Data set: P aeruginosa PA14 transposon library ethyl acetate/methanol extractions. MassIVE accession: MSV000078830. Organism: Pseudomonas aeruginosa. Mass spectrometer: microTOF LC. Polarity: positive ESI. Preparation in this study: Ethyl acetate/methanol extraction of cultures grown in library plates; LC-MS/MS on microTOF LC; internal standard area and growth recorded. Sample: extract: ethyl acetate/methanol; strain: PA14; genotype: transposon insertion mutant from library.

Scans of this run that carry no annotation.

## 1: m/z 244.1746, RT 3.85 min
244.1727 | 100; 159.0702 | 45; 172.0774 | 13;
160.0744 | 7; 173.0834 | 2; 158.0616 | 2;
184.0778 | 1; 130.0664 | 1; 242.1588 | 1

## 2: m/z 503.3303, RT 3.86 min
244.1714 | 100; 260.1653 | 35; 245.1683 | 20;
171.1387 | 16; 135.1139 | 8; 391.1848 | 7;
296.1768 | 7; 258.1493 | 6; 316.1620 | 6;
158.0643 | 6; 266.1731 | 6; 290.0653 | 5;
153.1312 | 5; 374.9664 | 5; 136.1310 | 4;
288.1902 | 4; 159.0632 | 3

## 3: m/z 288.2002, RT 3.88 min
288.1982 | 100; 175.0650 | 23; 159.0682 | 21;
286.1846 | 19; 176.0685 | 12; 188.0715 | 11;
184.0781 | 10; 198.0943 | 10; 158.0607 | 9;
160.0756 | 6; 185.0821 | 5; 186.0679 | 5;
162.0660 | 5; 172.0797 | 4; 245.1705 | 4;
202.0800 | 4; 226.1224 | 4; 199.0986 | 4;
144.0445 | 4; 147.0704 | 4; 173.0819 | 3;
174.0575 | 3; 270.1855 | 3; 200.0770 | 3;
197.1865 | 3; 145.0510 | 3; 242.1456 | 3;
146.0614 | 2; 134.0565 | 2; 212.1075 | 2;
215.1005 | 2; 116.0480 | 2; 201.0724 | 2;
183.0815 | 2; 214.1104 | 2; 130.0700 | 2

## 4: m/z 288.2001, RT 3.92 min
288.1960 | 100; 159.0697 | 42; 286.1836 | 20;
188.0762 | 12; 184.0760 | 12; 175.0661 | 12;
162.0544 | 10; 160.0733 | 6; 172.0755 | 5;
158.0607 | 5; 198.0889 | 5; 146.0631 | 5;
199.1082 | 5; 147.0677 | 4; 176.0691 | 4;
202.0881 | 4; 240.1298 | 4; 145.0556 | 4;
161.0833 | 4; 130.0654 | 3; 226.1188 | 3;
183.0676 | 3; 166.0645 | 2; 173.0896 | 2;
260.1949 | 2; 131.0703 | 2; 132.0495 | 2;
174.0573 | 2; 148.0729 | 2; 200.0796 | 2;
215.0923 | 2; 163.0592 | 2; 190.0810 | 2;
228.1452 | 2; 241.1404 | 2; 123.1220 | 2

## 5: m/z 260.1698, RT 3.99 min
260.1669 | 100; 175.0648 | 43; 147.0689 | 10;
159.0688 | 8; 188.0716 | 8; 176.0673 | 7;
146.0611 | 6; 162.0557 | 3; 189.0760 | 3;
186.0854 | 2; 158.0612 | 2; 172.0772 | 2;
258.1757 | 2; 160.0735 | 1; 148.0711 | 1;
130.0658 | 1; 190.0827 | 1; 133.0500 | 1;
173.0811 | 1

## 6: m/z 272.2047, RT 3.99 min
272.2013 | 100; 270.1864 | 54; 159.0687 | 52;
184.0766 | 34; 172.0765 | 25; 185.0831 | 14;
173.0789 | 8; 160.0748 | 8; 186.0871 | 7;
175.0658 | 6; 168.0800 | 3; 198.0889 | 3;
188.0889 | 3; 187.0956 | 3; 130.0667 | 3;
176.0760 | 2; 169.0864 | 2; 145.0518 | 2;
200.0727 | 1; 162.0561 | 1; 201.0734 | 1

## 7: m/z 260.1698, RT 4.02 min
260.1676 | 100; 175.0649 | 58; 176.0692 | 10;
188.0735 | 10; 147.0697 | 8; 146.0617 | 7;
258.1786 | 3; 159.0682 | 3; 186.0611 | 2;
189.0779 | 2; 162.0562 | 1; 133.0524 | 1;
174.0590 | 1

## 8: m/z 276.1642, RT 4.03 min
274.1848 | 100; 175.0646 | 96; 160.0721 | 29;
147.0704 | 24; 276.1661 | 22; 162.0544 | 21;
188.0734 | 17; 186.0950 | 16; 159.0733 | 15;
146.0630 | 12; 273.2076 | 11; 172.0809 | 10;
133.0544 | 9; 190.0814 | 8; 158.0585 | 8;
161.0779 | 8; 173.0838 | 8; 202.0817 | 8;
178.0486 | 7; 144.0488 | 6; 106.0681 | 6;
120.0507 | 6; 189.0771 | 6; 105.0367 | 5;
174.0561 | 5; 176.0683 | 5; 89.0415 | 5;
217.1168 | 5; 230.1393 | 4; 130.0568 | 4;
187.0964 | 4; 191.0670 | 4; 203.0971 | 4;
200.1151 | 3; 148.0810 | 3

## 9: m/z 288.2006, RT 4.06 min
288.1990 | 100; 159.0693 | 31; 286.1847 | 28;
175.0660 | 22; 184.0753 | 15; 186.0685 | 11;
162.0584 | 9; 198.0944 | 9; 188.0707 | 9;
160.0731 | 8; 158.0636 | 6; 199.0956 | 6;
172.0749 | 5; 185.0850 | 5; 146.0601 | 4;
189.0816 | 4; 176.0664 | 4; 270.1908 | 4;
173.0875 | 4; 200.0752 | 3; 202.0938 | 3;
212.1031 | 3; 174.0570 | 3; 226.1180 | 2;
147.0702 | 2; 130.0658 | 2; 144.0444 | 2;
228.1267 | 2; 132.0491 | 2; 183.0700 | 2;
170.0609 | 2; 155.0732 | 2; 240.1319 | 1;
102.0950 | 1; 145.0483 | 1; 256.1699 | 1

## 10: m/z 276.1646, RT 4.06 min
274.1852 | 100; 175.0645 | 59; 188.0714 | 26;
159.0710 | 17; 276.1605 | 16; 176.0659 | 13;
273.2130 | 9; 160.0759 | 9; 162.0539 | 9;
202.0913 | 9; 186.0893 | 8; 174.0804 | 6;
147.0711 | 6; 172.0746 | 5; 146.0579 | 5;
158.0642 | 4; 173.0834 | 3; 148.0733 | 3;
200.0701 | 3; 131.0839 | 3; 274.0949 | 3;
234.0798 | 3; 161.0676 | 3; 214.0937 | 3;
215.1396 | 3; 117.0664 | 3; 180.0579 | 3;
133.0596 | 3; 258.1535 | 3; 105.0400 | 2;
256.1703 | 2; 216.1131 | 2; 118.0686 | 2;
189.0722 | 2; 229.1709 | 2

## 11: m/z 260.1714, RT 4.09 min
260.1688 | 100; 175.0655 | 73; 188.0731 | 16;
147.0697 | 13; 176.0687 | 11; 146.0623 | 10;
189.0773 | 3

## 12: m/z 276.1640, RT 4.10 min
274.1826 | 100; 175.0636 | 56; 273.2071 | 19;
188.0703 | 16; 159.0692 | 15; 176.0697 | 14;
202.0885 | 11; 146.0574 | 7; 172.0758 | 7;
147.0696 | 7; 160.0736 | 7; 173.0842 | 6;
174.0526 | 5; 186.0981 | 4; 216.1035 | 4;
132.0441 | 4; 200.0831 | 4; 131.0765 | 4;
143.0437 | 4; 256.1665 | 4; 161.0814 | 3;
93.0555 | 3; 187.0852 | 3; 203.0836 | 3;
163.0630 | 3; 120.0437 | 3; 257.1709 | 3;
244.1529 | 2; 190.0901 | 2; 204.1114 | 2;
230.1270 | 2; 177.0763 | 2

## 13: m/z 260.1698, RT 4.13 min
260.1661 | 100; 175.0644 | 50; 188.0715 | 9;
147.0686 | 8; 176.0685 | 7; 146.0609 | 7;
258.1829 | 3; 189.0769 | 3; 159.0681 | 2;
186.0574 | 2

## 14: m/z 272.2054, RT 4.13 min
272.2022 | 100; 270.1871 | 43; 159.0689 | 38;
184.0770 | 25; 185.0824 | 16; 172.0773 | 16;
186.0889 | 7; 160.0740 | 5; 173.0827 | 5;
175.0642 | 4; 198.0951 | 3; 168.0794 | 3;
156.0806 | 1; 158.0600 | 1; 162.0531 | 1;
145.0512 | 1; 212.1062 | 1

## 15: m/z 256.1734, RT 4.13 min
159.0684 | 100; 184.0757 | 100; 256.1695 | 93;
186.0559 | 81; 175.0640 | 60; 185.0822 | 41;
172.0749 | 40; 188.0666 | 23; 198.0905 | 21;
146.0581 | 18; 200.0734 | 13; 173.0862 | 12;
160.0759 | 10; 117.0658 | 8; 177.0418 | 8;
170.0571 | 8; 168.0755 | 8; 130.0636 | 7;
83.0872 | 7; 212.1106 | 7; 176.0327 | 7;
214.1207 | 7; 189.0938 | 6; 147.0703 | 6;
174.0604 | 6; 201.0803 | 6; 158.0711 | 5;
167.0678 | 5; 187.0869 | 5

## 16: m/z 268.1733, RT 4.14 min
184.0765 | 100; 185.0839 | 71; 159.0688 | 56;
186.0928 | 21; 172.0781 | 20; 168.0780 | 9;
198.0933 | 8; 199.0996 | 5; 160.0844 | 3;
170.0577 | 3; 183.0719 | 3; 173.0829 | 3;
212.1014 | 3; 251.2246 | 2

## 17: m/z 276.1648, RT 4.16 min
175.0632 | 100; 274.1837 | 83; 159.0671 | 28;
276.1634 | 26; 147.0667 | 22; 188.0688 | 20;
202.0860 | 17; 176.0655 | 15; 273.2060 | 13;
146.0596 | 11; 186.0904 | 7; 189.0759 | 7;
148.0733 | 6; 160.0715 | 6; 173.0793 | 5;
203.0843 | 5; 172.0757 | 5; 216.1005 | 4;
158.0586 | 4; 162.0569 | 3; 161.0672 | 3;
212.9098 | 3; 174.0809 | 3; 230.1217 | 3;
214.1212 | 2; 178.0488 | 2; 190.0774 | 2;
220.9366 | 2; 274.0616 | 2

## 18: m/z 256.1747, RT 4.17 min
186.0561 | 100; 159.0703 | 68; 172.0822 | 56;
175.0667 | 33; 146.0559 | 28; 174.0537 | 24;
184.0807 | 21; 145.0553 | 21; 256.1710 | 19;
188.0775 | 14; 158.0554 | 13; 200.0739 | 13;
176.0753 | 11; 185.0869 | 10; 202.0890 | 9;
189.0702 | 9; 173.0778 | 7; 187.0607 | 7;
119.0561 | 7; 95.0891 | 7; 160.0652 | 6;
161.0506 | 6; 201.0824 | 6; 83.0814 | 6;
157.0473 | 5; 227.0998 | 5; 147.0783 | 5;
240.1743 | 5; 198.0956 | 4

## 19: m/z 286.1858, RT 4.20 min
286.1823 | 100; 159.0684 | 65; 198.0917 | 41;
175.0625 | 41; 184.0768 | 26; 162.0556 | 23;
172.0783 | 20; 160.0755 | 17; 183.0681 | 13;
188.0680 | 11; 158.0597 | 10; 212.1071 | 10;
284.2015 | 10; 185.0827 | 9; 202.0925 | 9;
174.0565 | 8; 240.1395 | 8; 146.0591 | 8;
171.0648 | 7; 176.0683 | 6; 186.0721 | 5;
226.1283 | 5; 156.0803 | 5; 147.0679 | 5;
173.0842 | 5; 144.0459 | 4; 201.0762 | 4;
116.0544 | 4; 189.0785 | 4; 270.1807 | 4;
199.0948 | 3; 210.0909 | 3; 214.1280 | 3;
118.0683 | 3; 197.0777 | 3; 244.1725 | 3

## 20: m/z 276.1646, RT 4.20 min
274.1844 | 100; 175.0638 | 88; 276.1645 | 21;
188.0716 | 17; 159.0688 | 16; 202.0877 | 14;
273.2060 | 13; 146.0647 | 9; 147.0708 | 9;
160.0727 | 8; 176.0702 | 8; 186.0911 | 7;
173.0817 | 6; 172.0790 | 6; 189.0769 | 5;
158.0607 | 4; 162.0618 | 4; 161.0789 | 3;
148.0652 | 3; 230.1189 | 3; 216.0999 | 3;
187.0997 | 3; 256.1937 | 2; 244.1449 | 2;
174.0594 | 2; 191.0564 | 2

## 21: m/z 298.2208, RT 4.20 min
298.2204 | 100; 172.0781 | 56; 159.0688 | 56;
173.0811 | 16; 198.0928 | 11; 184.0775 | 10;
296.2046 | 10; 183.0636 | 10; 145.0506 | 8;
158.0638 | 8; 271.1665 | 7; 210.0902 | 7;
160.0708 | 5; 214.0908 | 5; 211.0954 | 5;
199.1032 | 4; 224.0983 | 4; 186.0876 | 4;
227.1292 | 4; 200.1057 | 4; 168.0831 | 3;
209.0862 | 3; 242.1646 | 3; 160.1624 | 3;
132.0487 | 3; 295.3537 | 3; 116.0544 | 3;
159.9527 | 3

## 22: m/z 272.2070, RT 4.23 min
272.2041 | 100; 159.0695 | 38; 270.1878 | 38;
184.0777 | 33; 185.0844 | 18; 172.0775 | 17;
186.0921 | 8; 160.0733 | 5; 168.0816 | 4;
173.0815 | 3; 198.0935 | 3; 175.0635 | 2;
158.0639 | 2; 187.0988 | 1; 199.1021 | 1;
162.0545 | 1; 188.0758 | 1; 146.0645 | 1;
130.0664 | 1; 145.0539 | 1; 214.1256 | 1

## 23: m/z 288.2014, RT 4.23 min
288.1972 | 100; 159.0690 | 34; 286.1807 | 33;
184.0775 | 19; 198.0936 | 17; 175.0651 | 17;
158.0634 | 9; 162.0553 | 8; 172.0772 | 8;
188.0734 | 7; 160.0714 | 7; 185.0823 | 6;
186.0830 | 6; 176.0690 | 6; 183.0694 | 5;
199.0993 | 4; 173.0829 | 4; 212.1043 | 4;
146.0593 | 3; 174.0561 | 3; 240.1434 | 3;
270.1889 | 2; 147.0707 | 2; 268.1654 | 2;
202.0896 | 2; 226.1279 | 2; 187.0937 | 2;
118.0690 | 2; 200.0979 | 2; 189.0717 | 2;
196.0773 | 2; 144.0428 | 1; 180.0830 | 1;
131.0653 | 1; 156.0771 | 1; 228.1312 | 1

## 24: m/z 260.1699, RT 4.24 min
260.1662 | 100; 175.0644 | 47; 186.0557 | 31;
258.1511 | 23; 146.0613 | 11; 187.0617 | 9;
188.0691 | 8; 147.0683 | 8; 176.0646 | 6;
174.0575 | 3; 159.0690 | 3; 189.0765 | 2;
200.0724 | 2; 162.0542 | 2; 172.0793 | 2;
104.0490 | 1; 170.0557 | 1; 203.0832 | 1;
214.0918 | 1

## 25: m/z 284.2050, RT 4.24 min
159.0689 | 100; 198.0924 | 80; 184.0767 | 66;
186.0616 | 47; 158.0602 | 46; 175.0646 | 26;
146.0575 | 24; 185.0854 | 24; 160.0797 | 21;
199.0974 | 20; 172.0785 | 18; 240.1365 | 17;
188.0674 | 17; 212.1106 | 16; 183.0689 | 15;
176.0736 | 15; 173.0808 | 14; 162.0547 | 13;
196.0769 | 13; 226.1272 | 10; 156.0866 | 9;
174.0571 | 9; 147.0618 | 8; 171.0714 | 7;
225.1221 | 7; 200.0731 | 7; 268.1758 | 6;
224.1163 | 6; 254.1433 | 6; 170.0640 | 6;
145.0589 | 5; 130.0674 | 5; 241.1452 | 5;
255.1557 | 5; 168.0809 | 5; 213.1129 | 5

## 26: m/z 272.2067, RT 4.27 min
272.2030 | 100; 270.1873 | 41; 159.0693 | 38;
184.0771 | 34; 172.0777 | 19; 185.0827 | 15;
160.0732 | 7; 186.0915 | 6; 173.0821 | 4;
168.0826 | 4; 198.0930 | 3; 175.0655 | 2;
158.0611 | 2; 174.0878 | 1; 199.0964 | 1;
130.0665 | 1

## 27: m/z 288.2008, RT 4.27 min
288.1977 | 100; 159.0684 | 35; 286.1822 | 30;
175.0630 | 17; 198.0925 | 16; 184.0762 | 16;
186.0881 | 11; 162.0558 | 9; 160.0729 | 9;
172.0782 | 9; 188.0693 | 6; 158.0599 | 5;
185.0826 | 5; 176.0710 | 4; 183.0704 | 3;
144.0455 | 3; 146.0601 | 3; 174.0593 | 3;
199.0944 | 3; 147.0649 | 3; 212.1075 | 3;
240.1418 | 3; 202.0903 | 2; 270.1848 | 2;
187.0898 | 2; 131.0689 | 2; 173.0840 | 2;
120.0450 | 2; 200.1005 | 2; 156.0824 | 1;
201.1017 | 1; 163.0572 | 1; 214.1219 | 1;
170.0716 | 1; 226.1266 | 1; 130.0660 | 1

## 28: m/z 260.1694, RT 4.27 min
260.1660 | 100; 175.0640 | 39; 186.0559 | 19;
258.1496 | 15; 146.0608 | 12; 188.0724 | 9;
147.0700 | 8; 187.0601 | 7; 176.0683 | 7;
201.0763 | 3; 189.0844 | 3; 202.0893 | 2;
200.0758 | 2; 190.0840 | 2; 174.0561 | 2;
214.1304 | 2; 177.0760 | 1; 118.0682 | 1;
159.0831 | 1; 122.0633 | 1; 185.1132 | 1;
144.0439 | 1; 185.9845 | 1; 133.0467 | 1;
148.0604 | 1; 230.1266 | 1; 239.1484 | 1;
104.0620 | 1; 172.0769 | 1; 189.9755 | 1

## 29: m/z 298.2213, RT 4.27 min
298.2188 | 100; 172.0759 | 40; 159.0686 | 39;
160.0729 | 8; 212.1017 | 8; 296.2003 | 6;
173.0884 | 6; 199.0995 | 4; 226.1118 | 4;
198.0952 | 3; 175.0674 | 3; 146.0630 | 3;
120.0472 | 3; 202.0919 | 3; 162.0588 | 2;
174.0522 | 2; 144.0439 | 2; 170.0557 | 2;
171.0630 | 2; 188.0685 | 2; 215.1203 | 2;
214.1147 | 2; 183.0635 | 2; 240.1056 | 2;
272.0908 | 2; 131.0759 | 2; 158.0578 | 2;
213.1055 | 2; 184.0740 | 2; 196.0773 | 2;
186.0838 | 1; 211.0910 | 1; 143.0663 | 1;
185.0826 | 1

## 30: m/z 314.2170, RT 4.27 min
314.2146 | 100; 184.0820 | 28; 198.0908 | 27;
298.2210 | 27; 196.0798 | 26; 159.0703 | 25;
172.0754 | 24; 146.0629 | 23; 160.0704 | 20;
175.0615 | 18; 312.1949 | 17; 162.0556 | 12;
132.0779 | 11; 188.0752 | 11; 131.0543 | 10;
296.2002 | 10; 177.0675 | 9; 174.0523 | 9;
201.0896 | 9; 209.0768 | 8; 124.1212 | 8;
214.0877 | 8; 173.0781 | 8; 182.0902 | 7;
210.1012 | 7; 216.1031 | 7; 285.1454 | 7;
212.1203 | 7; 227.0906 | 7; 183.0635 | 7;
186.0772 | 7; 190.0810 | 7; 244.7505 | 6;
298.0986 | 6; 261.0593 | 6

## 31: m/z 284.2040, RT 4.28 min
184.0769 | 100; 198.0912 | 81; 159.0692 | 74;
284.2035 | 54; 158.0619 | 35; 175.0636 | 35;
162.0558 | 29; 185.0829 | 28; 173.0865 | 26;
146.0603 | 25; 186.0603 | 24; 172.0770 | 23;
226.1261 | 23; 183.0680 | 21; 160.0737 | 20;
212.1070 | 18; 240.1372 | 17; 174.0574 | 16;
188.0763 | 16; 197.0783 | 13; 171.0670 | 12;
254.1636 | 11; 202.0821 | 10; 196.0783 | 9;
268.1812 | 9; 144.0439 | 8; 199.0980 | 8;
210.0958 | 7; 120.0504 | 6; 168.0748 | 6;
130.0620 | 6; 132.0486 | 6; 129.0625 | 5;
157.0525 | 5; 176.0712 | 5; 213.1124 | 5

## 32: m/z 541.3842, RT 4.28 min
270.1855 | 100; 272.2019 | 85; 271.1938 | 18;
273.2052 | 16; 84.0488 | 4; 185.0872 | 4;
395.9888 | 4; 253.1382 | 3; 272.8063 | 3;
187.0523 | 3; 258.9111 | 3; 202.0852 | 3;
268.1620 | 3; 274.2084 | 3; 327.1123 | 3;
395.4816 | 3; 292.9046 | 3; 483.2086 | 3;
223.9985 | 2; 442.4746 | 2; 163.9681 | 2;
284.8979 | 2; 329.0058 | 2; 364.3637 | 2

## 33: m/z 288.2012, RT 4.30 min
288.1982 | 100; 159.0693 | 29; 286.1835 | 18;
175.0646 | 12; 198.0931 | 10; 162.0559 | 8;
172.0768 | 7; 186.0850 | 7; 184.0765 | 6;
188.0726 | 6; 158.0616 | 5; 160.0714 | 5;
173.0809 | 4; 183.0707 | 3; 185.0813 | 3;
176.0678 | 2; 214.1196 | 2; 146.0595 | 2;
200.1070 | 2; 174.0535 | 2; 199.0987 | 2;
156.0824 | 2; 147.0687 | 1; 144.0438 | 1;
130.0690 | 1; 212.1055 | 1; 187.0858 | 1;
163.0609 | 1; 131.0708 | 1; 268.1646 | 1;
270.1854 | 1; 145.0515 | 1; 168.0829 | 1;
228.1391 | 1; 170.0609 | 1; 171.0691 | 1

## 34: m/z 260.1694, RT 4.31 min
260.1670 | 100; 175.0648 | 41; 186.0554 | 16;
146.0571 | 13; 258.1511 | 13; 188.0717 | 11;
147.0664 | 11; 176.0692 | 9; 189.0773 | 4;
133.0499 | 3; 200.0789 | 3; 174.0496 | 2;
148.0853 | 2; 193.0718 | 2; 187.0659 | 2;
144.0821 | 2; 159.0422 | 2; 234.0790 | 2;
143.0739 | 1; 202.0969 | 1; 170.0722 | 1;
201.0805 | 1; 158.9303 | 1; 216.0561 | 1;
184.0695 | 1; 190.0783 | 1; 162.0669 | 1;
130.0637 | 1; 172.0697 | 1; 129.0624 | 1;
198.0997 | 1; 204.7854 | 1; 214.0929 | 1

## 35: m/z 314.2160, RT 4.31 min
314.2145 | 100; 159.0698 | 48; 212.1081 | 30;
174.0522 | 21; 188.0743 | 21; 184.0771 | 20;
175.0648 | 19; 186.0837 | 17; 172.0758 | 17;
173.0780 | 15; 196.0793 | 15; 160.0763 | 14;
312.2345 | 14; 158.0609 | 14; 143.0815 | 12;
202.0851 | 12; 128.0506 | 10; 176.0739 | 10;
120.0434 | 9; 133.0834 | 8; 272.1853 | 8;
216.1115 | 8; 69.0695 | 7; 211.0816 | 7;
298.2174 | 7; 170.0904 | 7; 156.0346 | 7;
144.0515 | 6; 196.1575 | 6; 197.0782 | 6;
198.0956 | 6; 162.0515 | 6; 230.1458 | 6;
270.1804 | 6; 119.0885 | 6; 296.3181 | 6

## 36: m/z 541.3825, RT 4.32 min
270.1874 | 100; 272.2019 | 58; 273.2056 | 10;
271.1888 | 10; 424.9912 | 3; 185.0824 | 3;
497.2939 | 3; 184.0739 | 2; 284.1773 | 2;
258.1628 | 2; 172.0899 | 2; 299.9503 | 2

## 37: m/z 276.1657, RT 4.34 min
274.1831 | 100; 175.0636 | 37; 273.2025 | 11;
188.0707 | 11; 176.0703 | 7; 160.0738 | 5;
202.0882 | 4; 159.0680 | 4; 146.0615 | 3;
147.0690 | 3; 161.0739 | 3; 189.0784 | 3;
174.0584 | 2

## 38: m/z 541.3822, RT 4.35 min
272.2018 | 100; 270.1869 | 99; 271.1906 | 19;
286.1774 | 16; 273.2069 | 10; 252.7633 | 6;
302.1516 | 5; 533.1875 | 5; 471.9810 | 4;
330.8702 | 4; 269.9816 | 4; 274.1875 | 4;
371.1361 | 4; 396.0271 | 4; 287.2053 | 3;
288.1874 | 3; 211.1282 | 3; 284.1992 | 3;
288.0702 | 3; 424.4662 | 3

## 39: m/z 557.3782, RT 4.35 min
286.1837 | 100; 270.1870 | 96; 272.2008 | 89;
288.1979 | 44; 271.1911 | 33; 287.1862 | 25;
212.1111 | 13; 273.2110 | 12; 274.1842 | 9;
296.2088 | 9; 185.0736 | 8; 261.1624 | 8;
172.0817 | 6; 359.6703 | 6; 299.2114 | 6;
284.2051 | 6; 297.2299 | 6; 188.0689 | 6;
184.0827 | 5; 289.2086 | 5; 160.0576 | 5;
205.0776 | 5; 302.1516 | 4; 286.6870 | 4

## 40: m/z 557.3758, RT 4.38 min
286.1848 | 100; 270.1887 | 94; 272.2032 | 80;
288.1978 | 33; 284.2025 | 21; 271.1927 | 21;
273.2168 | 16; 287.1890 | 13; 298.2173 | 12;
274.1814 | 10; 203.1201 | 7; 289.2049 | 7;
285.2065 | 6; 159.0756 | 5; 185.0964 | 5;
217.0794 | 5; 240.1359 | 5; 495.1373 | 5;
198.1003 | 5; 299.2223 | 5; 162.0642 | 5;
553.2748 | 5; 158.0802 | 4; 323.0791 | 4;
343.1460 | 4; 283.0404 | 4; 269.7686 | 3
